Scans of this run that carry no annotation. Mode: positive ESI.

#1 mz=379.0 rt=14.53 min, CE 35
{310.0, 3113} {311.0, 10000}

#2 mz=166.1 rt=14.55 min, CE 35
{120.2, 10000} {149.3, 351}

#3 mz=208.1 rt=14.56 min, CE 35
{90.2, 822} {133.3, 981} {134.2, 825} {138.3, 6089} {145.5, 1104} {146.3, 1031} {148.0, 988} {149.3, 1426} {151.3, 4128} {152.2, 6885} {162.2, 4878} {164.3, 917} {165.8, 3269} {166.9, 3250} {179.9, 1273} {184.7, 2073} {187.2, 944} {190.2, 10000} {191.3, 633} {195.9, 1581} {198.6, 1337} {199.3, 1517}

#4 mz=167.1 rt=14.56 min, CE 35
{120.2, 2181} {121.2, 10000} {150.1, 510}

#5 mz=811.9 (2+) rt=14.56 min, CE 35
{666.2, 441} {666.9, 1144} {679.8, 884} {680.6, 6587} {681.4, 1199} {722.8, 552} {723.5, 1808} {728.6, 521} {736.8, 4038} {737.5, 10000} {789.0, 2205} {794.2, 1748} {995.4, 311} {1065.5, 517} {1066.4, 562} {1067.5, 504} {1164.5, 737} {1165.6, 1050} {1166.5, 1757} {1167.5, 334} {1222.6, 465} {1223.5, 898}

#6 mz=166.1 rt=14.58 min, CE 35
{120.2, 10000} {149.2, 479}

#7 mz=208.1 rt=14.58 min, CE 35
{89.3, 1249} {90.3, 807} {133.3, 1732} {134.2, 3250} {138.2, 5464} {146.1, 1843} {148.3, 1097} {149.3, 1054} {150.1, 818} {151.3, 3643} {152.2, 7729} {162.0, 3660} {163.1, 814} {166.1, 2649} {167.2, 3044} {171.7, 832} {180.4, 1802} {185.2, 1338} {185.9, 1267} {187.0, 2830} {190.2, 10000} {199.0, 4170}

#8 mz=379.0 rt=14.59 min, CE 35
{310.0, 2886} {311.0, 10000}

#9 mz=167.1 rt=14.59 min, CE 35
{120.3, 1827} {121.2, 10000} {150.2, 483}

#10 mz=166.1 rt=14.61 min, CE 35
{120.2, 10000} {149.1, 399}

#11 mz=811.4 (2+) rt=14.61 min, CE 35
{666.2, 1594} {667.0, 501} {671.6, 334} {680.3, 5737} {681.4, 414} {722.9, 1599} {723.7, 255} {728.0, 654} {736.8, 10000} {737.5, 3069} {788.5, 1764} {793.6, 918} {994.6, 276} {995.5, 387} {1065.5, 371} {1066.5, 745} {1164.6, 808} {1165.5, 1914} {1166.5, 543} {1221.7, 336} {1222.6, 535} {1223.7, 272}

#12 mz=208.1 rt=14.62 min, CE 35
{89.1, 1702} {133.6, 1407} {134.3, 1157} {138.1, 4434} {145.4, 2520} {146.3, 1991} {148.1, 1030} {149.3, 2632} {151.2, 5747} {152.2, 4495} {162.2, 3132} {166.3, 1968} {167.0, 2289} {172.2, 778} {177.8, 768} {180.0, 776} {184.9, 1920} {187.4, 1139} {190.1, 10000} {191.2, 1225} {195.9, 1025} {199.0, 2810}

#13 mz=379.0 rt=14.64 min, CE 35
{310.0, 3545} {311.0, 10000}

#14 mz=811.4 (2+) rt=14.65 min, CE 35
{666.2, 1643} {666.9, 371} {671.4, 366} {680.2, 6372} {680.9, 1511} {723.2, 1263} {727.6, 309} {728.5, 360} {736.7, 10000} {737.4, 3076} {788.5, 2469} {794.0, 784} {994.4, 336} {995.5, 380} {1065.5, 486} {1066.4, 750} {1067.5, 359} {1164.4, 825} {1165.5, 2230} {1166.6, 837} {1222.6, 756} {1223.6, 465}

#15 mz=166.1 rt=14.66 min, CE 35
{120.2, 10000} {149.1, 491}

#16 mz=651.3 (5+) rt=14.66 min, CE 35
{279.7, 2013} {624.5, 1447} {630.1, 4072} {633.4, 6206} {635.2, 2094} {636.5, 2734} {637.2, 9746} {639.0, 5054} {744.4, 1929} {748.8, 1851} {756.0, 2935} {766.3, 2433} {784.1, 2039} {787.7, 1512} {788.7, 5015} {796.2, 2698} {799.1, 2405} {809.9, 1606} {893.0, 3582} {898.9, 10000} {899.8, 3767} {956.7, 2593}

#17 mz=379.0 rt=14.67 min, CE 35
{309.9, 3286} {310.9, 10000}

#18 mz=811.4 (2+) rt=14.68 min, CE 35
{308.3, 262} {538.1, 265} {666.4, 2251} {680.2, 5249} {680.9, 1648} {722.4, 262} {723.0, 2029} {728.1, 863} {736.8, 10000} {737.4, 2981} {738.2, 402} {788.4, 2275} {793.6, 1335} {794.5, 266} {802.0, 283} {995.5, 387} {1065.5, 551} {1066.5, 901} {1164.7, 1116} {1165.6, 1929} {1166.5, 482} {1222.6, 945}

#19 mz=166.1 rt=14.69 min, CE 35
{120.2, 10000} {149.0, 469}

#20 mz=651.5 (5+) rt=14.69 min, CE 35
{620.9, 2256} {625.1, 1696} {627.9, 1586} {628.8, 1689} {633.3, 3455} {634.0, 3059} {637.1, 5312} {638.9, 3076} {639.9, 1498} {640.8, 1403} {642.3, 3333} {752.5, 1572} {767.1, 2301} {773.4, 1564} {784.4, 1892} {788.8, 1819} {796.2, 1755} {798.8, 1724} {893.5, 1510} {899.0, 10000} {899.8, 2021} {956.4, 1693}

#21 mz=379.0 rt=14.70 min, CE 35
{310.0, 3225} {311.0, 10000}

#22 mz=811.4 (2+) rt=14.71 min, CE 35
{308.2, 243} {666.2, 952} {667.0, 343} {680.2, 3950} {681.0, 1267} {722.9, 1582} {728.1, 723} {736.9, 10000} {738.0, 353} {788.3, 1355} {789.0, 461} {793.6, 846} {994.6, 264} {995.5, 214} {1065.5, 495} {1066.5, 538} {1164.6, 699} {1165.6, 1354} {1166.7, 458} {1221.7, 240} {1222.5, 630} {1359.7, 220}

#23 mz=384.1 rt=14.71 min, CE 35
{252.1, 10000}

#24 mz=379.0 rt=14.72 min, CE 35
{310.0, 3333} {310.9, 10000}

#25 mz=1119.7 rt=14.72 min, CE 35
{850.7, 2769} {1054.7, 10000}

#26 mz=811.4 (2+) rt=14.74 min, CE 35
{666.2, 1399} {666.8, 471} {671.5, 314} {680.4, 6284} {681.4, 305} {722.9, 1880} {727.7, 523} {736.8, 10000} {737.5, 2656} {788.5, 1877} {793.2, 378} {794.0, 701} {994.4, 268} {995.3, 506} {1065.5, 587} {1066.5, 606} {1164.4, 797} {1165.5, 1907} {1166.5, 760} {1221.6, 315} {1222.6, 872} {1223.5, 277}

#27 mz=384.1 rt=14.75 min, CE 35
{252.1, 10000}

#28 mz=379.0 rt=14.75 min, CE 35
{310.1, 3901} {311.0, 10000}

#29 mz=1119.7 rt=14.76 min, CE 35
{634.3, 6289} {943.0, 5269} {954.4, 10000} {1083.0, 1482}

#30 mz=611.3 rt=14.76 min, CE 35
{195.2, 1114} {196.1, 917} {236.1, 480} {237.3, 821} {365.4, 651} {366.2, 1340} {367.3, 1327} {368.2, 778} {369.1, 601} {370.1, 1107} {397.2, 4324} {398.2, 6748} {399.2, 8379} {436.3, 656} {437.1, 992} {438.1, 1384} {448.2, 2566} {449.2, 7476} {450.2, 10000} {578.5, 1006} {579.3, 4893} {593.3, 476}

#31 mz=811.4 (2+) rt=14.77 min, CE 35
{666.2, 1613} {667.0, 349} {680.2, 5684} {680.9, 1230} {722.7, 1523} {727.8, 677} {728.6, 331} {736.3, 3291} {737.0, 10000} {788.2, 1819} {788.9, 673} {793.2, 542} {794.0, 827} {994.4, 371} {995.4, 336} {1065.4, 630} {1066.4, 678} {1164.5, 1121} {1165.5, 1777} {1166.5, 526} {1221.7, 708} {1222.6, 641}

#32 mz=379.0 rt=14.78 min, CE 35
{310.0, 3103} {311.0, 10000}

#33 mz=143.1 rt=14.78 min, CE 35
{69.3, 313} {71.2, 265} {83.3, 260} {97.2, 678} {101.5, 271} {102.3, 560} {115.2, 423} {122.1, 642} {122.8, 635} {125.1, 10000} {131.1, 321} {134.3, 242}

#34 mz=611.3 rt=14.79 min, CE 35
{195.1, 1743} {196.2, 859} {236.1, 944} {237.3, 500} {365.2, 673} {366.2, 888} {367.3, 1051} {368.2, 461} {369.3, 681} {370.2, 859} {397.2, 4036} {398.2, 7383} {399.2, 8276} {436.3, 1129} {437.2, 1149} {438.3, 1344} {448.2, 2546} {449.2, 7402} {450.2, 10000} {578.2, 889} {579.2, 3645} {593.2, 706}

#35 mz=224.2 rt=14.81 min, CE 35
{121.1, 715} {146.3, 308} {152.3, 234} {154.2, 310} {164.3, 368} {165.1, 662} {175.3, 202} {178.3, 1013} {179.3, 271} {180.2, 252} {183.0, 1621} {193.2, 354} {194.6, 323} {196.2, 789} {197.3, 216} {206.6, 6016} {207.3, 10000} {215.2, 684}

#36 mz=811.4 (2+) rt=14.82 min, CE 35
{308.2, 308} {666.0, 1385} {666.9, 353} {680.1, 5068} {680.9, 814} {722.6, 1392} {727.7, 504} {736.6, 10000} {737.4, 1666} {788.1, 1650} {788.9, 327} {793.6, 883} {801.7, 347} {994.5, 341} {995.5, 223} {1065.4, 640} {1066.4, 654} {1164.5, 1520} {1165.5, 1190} {1166.7, 298} {1221.5, 633} {1222.5, 577}

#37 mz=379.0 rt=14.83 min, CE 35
{310.0, 3069} {310.9, 10000}

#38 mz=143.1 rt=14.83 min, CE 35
{71.2, 256} {97.3, 570} {102.3, 633} {115.1, 341} {122.0, 536} {122.7, 840} {125.2, 10000} {130.9, 452} {131.6, 414} {134.3, 468}

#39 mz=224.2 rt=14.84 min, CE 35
{112.2, 229} {121.2, 363} {126.3, 221} {147.2, 338} {154.2, 743} {159.0, 202} {165.0, 328} {166.8, 223} {178.3, 1389} {182.9, 3096} {183.5, 307} {187.8, 313} {189.2, 436} {194.3, 541} {195.8, 558} {205.3, 298} {206.4, 1337} {207.2, 10000} {208.2, 280} {214.9, 933} {215.8, 220} {218.5, 202}

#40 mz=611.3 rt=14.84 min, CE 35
{195.2, 1140} {196.3, 717} {197.3, 627} {236.2, 947} {237.3, 479} {365.2, 541} {366.2, 1163} {367.2, 1033} {368.3, 810} {370.2, 801} {397.2, 4031} {398.2, 6689} {399.2, 7524} {436.3, 475} {437.4, 1398} {438.3, 1183} {448.2, 2668} {449.2, 7456} {450.2, 10000} {578.4, 762} {579.3, 4419} {594.3, 627}

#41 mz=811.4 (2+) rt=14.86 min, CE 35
{666.4, 1564} {680.2, 4209} {681.1, 1422} {722.7, 1136} {723.5, 263} {728.2, 540} {736.9, 10000} {737.9, 466} {788.6, 1869} {793.6, 894} {794.4, 390} {802.0, 396} {994.6, 324} {995.4, 353} {1065.4, 374} {1066.5, 626} {1164.5, 603} {1165.5, 1356} {1166.6, 414} {1221.6, 268} {1222.5, 800} {1223.5, 285}

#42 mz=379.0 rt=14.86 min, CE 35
{310.0, 3171} {311.0, 10000}

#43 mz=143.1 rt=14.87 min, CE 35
{97.2, 826} {102.2, 603} {108.5, 273} {115.2, 371} {122.6, 1724} {125.1, 10000} {131.5, 387} {134.0, 1060}

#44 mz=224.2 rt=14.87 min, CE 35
{121.3, 483} {165.1, 1072} {178.3, 1381} {179.7, 212} {182.3, 409} {183.1, 1043} {193.2, 455} {196.1, 287} {203.2, 260} {206.2, 931} {207.1, 10000} {215.5, 603}

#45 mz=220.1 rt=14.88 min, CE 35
{90.2, 3916} {116.1, 398} {174.2, 531} {184.1, 2637} {202.2, 10000}

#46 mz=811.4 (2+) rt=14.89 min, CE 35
{665.8, 492} {666.5, 1591} {680.2, 5635} {680.8, 1466} {722.8, 1259} {723.5, 519} {727.7, 463} {728.4, 671} {736.7, 10000} {737.4, 2448} {738.0, 460} {788.3, 1783} {789.0, 933} {793.7, 877} {994.4, 266} {1065.5, 467} {1066.5, 999} {1164.6, 821} {1165.6, 1624} {1166.5, 690} {1221.6, 382} {1222.6, 823}

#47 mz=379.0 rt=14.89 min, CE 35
{310.0, 3269} {311.0, 10000}

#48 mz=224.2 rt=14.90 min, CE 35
{93.4, 283} {111.3, 348} {121.6, 204} {138.1, 248} {141.2, 201} {153.5, 408} {162.0, 379} {165.2, 840} {168.2, 207} {178.2, 1212} {179.0, 269} {180.2, 341} {181.2, 772} {182.3, 676} {183.0, 1520} {196.0, 245} {198.4, 270} {206.6, 3308} {207.3, 10000} {209.7, 320} {214.6, 210} {215.6, 669}

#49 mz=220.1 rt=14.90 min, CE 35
{72.3, 242} {90.2, 4075} {116.2, 328} {174.2, 512} {184.1, 2659} {202.2, 10000}

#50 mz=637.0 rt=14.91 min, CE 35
{279.7, 4526} {582.7, 1449} {588.6, 1809} {590.1, 1771} {593.7, 1743} {601.2, 1741} {602.5, 4512} {606.0, 2524} {608.6, 2244} {609.8, 2563} {613.1, 4585} {616.7, 4424} {617.4, 3669} {618.1, 1656} {619.4, 2408} {621.5, 4260} {622.8, 5352} {623.8, 2261} {624.5, 10000} {625.3, 3828} {628.1, 5532} {628.7, 2390}

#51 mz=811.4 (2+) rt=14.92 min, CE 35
{538.3, 218} {666.4, 1615} {680.2, 5273} {681.0, 1747} {722.7, 1290} {723.5, 400} {728.0, 350} {736.8, 10000} {737.5, 3108} {788.5, 2345} {793.7, 782} {794.4, 312} {994.4, 209} {995.4, 350} {1065.3, 422} {1066.5, 734} {1164.5, 816} {1165.5, 1503} {1166.5, 577} {1221.6, 374} {1222.6, 781} {1223.6, 315}

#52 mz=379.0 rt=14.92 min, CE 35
{310.0, 3267} {311.0, 10000}

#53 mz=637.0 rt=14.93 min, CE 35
{279.9, 5195} {589.7, 2515} {594.0, 4001} {595.5, 2426} {596.1, 2791} {601.4, 2056} {605.6, 2725} {607.2, 3923} {610.0, 2834} {614.0, 5112} {616.1, 3987} {617.7, 2495} {619.2, 4277} {619.9, 2314} {620.7, 3521} {621.4, 6890} {622.7, 2849} {623.3, 3098} {624.6, 10000} {626.2, 6538} {626.8, 2903} {628.1, 9038}

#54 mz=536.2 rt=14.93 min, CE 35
{196.5, 1042} {253.2, 1307} {255.9, 1112} {282.8, 2042} {323.1, 1335} {358.6, 1020} {371.1, 2771} {374.1, 3892} {384.1, 1414} {389.3, 3215} {431.9, 2002} {436.3, 2150} {438.1, 1320} {446.9, 1882} {450.0, 1708} {462.9, 1219} {472.3, 1787} {498.4, 1572} {499.2, 1804} {502.7, 1683} {518.1, 10000} {527.2, 1223}

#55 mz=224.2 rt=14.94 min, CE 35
{120.4, 210} {121.3, 455} {154.1, 207} {160.9, 216} {164.5, 396} {165.2, 549} {178.1, 679} {182.4, 546} {183.1, 717} {188.4, 206} {193.1, 225} {193.8, 243} {194.8, 287} {196.5, 387} {207.1, 10000} {214.9, 221}

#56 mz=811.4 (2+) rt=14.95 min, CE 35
{666.1, 1565} {680.1, 5283} {681.0, 959} {722.6, 1494} {723.4, 348} {727.7, 393} {728.4, 278} {736.6, 10000} {737.4, 1809} {788.2, 1555} {788.9, 458} {793.2, 876} {794.0, 365} {801.6, 371} {994.4, 301} {1065.4, 638} {1066.5, 480} {1164.5, 1464} {1165.5, 1215} {1166.5, 358} {1221.6, 529} {1222.5, 488}

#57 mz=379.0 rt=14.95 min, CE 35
{310.0, 3713} {311.1, 10000}

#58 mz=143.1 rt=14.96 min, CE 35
{97.3, 423} {102.2, 323} {115.2, 368} {122.1, 974} {122.8, 826} {125.1, 10000} {131.3, 467} {133.9, 639}

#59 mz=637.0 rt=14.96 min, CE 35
{279.7, 4580} {592.8, 1300} {595.7, 1477} {596.7, 1348} {599.4, 1990} {602.3, 3389} {603.3, 1586} {607.7, 3135} {608.8, 1941} {612.8, 2534} {613.8, 3796} {615.4, 1395} {616.1, 1782} {617.1, 2086} {618.0, 1434} {619.4, 5054} {621.1, 7886} {622.9, 5103} {624.5, 10000} {625.2, 5625} {626.5, 6772} {628.1, 6089}

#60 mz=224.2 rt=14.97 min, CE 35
{120.2, 202} {121.3, 1170} {165.2, 806} {166.3, 258} {171.2, 281} {177.6, 220} {178.3, 1440} {182.4, 453} {183.2, 850} {192.8, 547} {196.3, 401} {201.3, 266} {203.7, 260} {206.3, 1987} {207.2, 10000} {208.1, 408}

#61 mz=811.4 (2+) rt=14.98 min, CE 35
{308.1, 305} {439.2, 207} {666.5, 1238} {680.2, 4570} {680.9, 1727} {722.9, 1846} {728.0, 568} {729.2, 208} {736.8, 10000} {737.5, 2939} {788.5, 2279} {793.6, 773} {995.4, 512} {1065.5, 582} {1066.4, 789} {1164.4, 1032} {1165.5, 1608} {1166.5, 676} {1221.5, 208} {1222.6, 762} {1223.6, 259}

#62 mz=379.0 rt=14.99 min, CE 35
{310.0, 3059} {311.0, 10000}

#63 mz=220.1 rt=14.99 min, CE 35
{72.3, 203} {90.2, 3892} {116.2, 502} {174.2, 572} {184.2, 2642} {202.2, 10000}

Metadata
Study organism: Spinacia oleracea
Instrument: LTQ-FT (Thermo Fisher Scientific)
This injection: tissue: leaf; organism: Spinacia oleracea; cultivar: Nihon
Dataset: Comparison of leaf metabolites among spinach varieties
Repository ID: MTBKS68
